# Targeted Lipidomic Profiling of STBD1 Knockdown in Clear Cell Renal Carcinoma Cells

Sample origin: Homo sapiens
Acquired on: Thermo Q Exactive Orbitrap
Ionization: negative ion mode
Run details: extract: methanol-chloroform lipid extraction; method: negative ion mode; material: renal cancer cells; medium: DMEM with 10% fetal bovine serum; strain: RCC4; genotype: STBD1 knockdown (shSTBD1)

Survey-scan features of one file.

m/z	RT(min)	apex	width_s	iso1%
464.879	13.37	1.5e4	20	-
440.890	13.37	1.4e4	49	-
644.852	13.37	1.4e4	49	-
424.834	13.37	1.3e4	43	-
894.624	13.40	1.6e5	7	51
892.626	13.40	1.2e5	7	62
736.608	13.40	1.1e5	7	-
582.882	13.40	9.0e4	180	13
1062.666	13.40	7.0e4	7	69
984.650	13.40	6.7e4	7	-
298.888	13.40	5.1e4	25	-
957.622	13.40	5.0e4	7	-
947.593	13.40	4.3e4	7	-
1052.639	13.40	4.2e4	7	-
897.717	13.40	3.8e4	7	-
986.653	13.40	3.3e4	7	79
948.776	13.40	2.5e4	33	-
490.824	13.40	2.4e4	20	-
232.915	13.40	2.2e4	11	-
215.092	13.40	2.1e4	51	-
942.668	13.40	2.1e4	8	-
908.635	13.40	1.9e4	11	-
233.155	13.40	1.9e4	53	-
1130.654	13.40	1.7e4	7	-
938.567	13.40	1.7e4	7	-
939.563	13.40	1.7e4	7	-
896.725	13.40	1.4e4	7	-
225.149	13.40	1.4e4	53	-
230.900	13.40	1.4e4	53	-
564.821	13.40	1.3e4	38	-
600.855	13.40	1.3e4	48	-
313.202	13.40	1.3e4	23	-
303.145	13.40	1.3e4	23	-
463.897	13.40	1.3e4	35	-
297.208	13.40	1.2e4	51	-
572.853	13.43	4.0e4	149	-
728.634	13.43	3.3e4	8	-
570.838	13.43	3.1e4	53	-
248.987	13.43	3.0e4	53	-
720.654	13.43	3.0e4	8	-
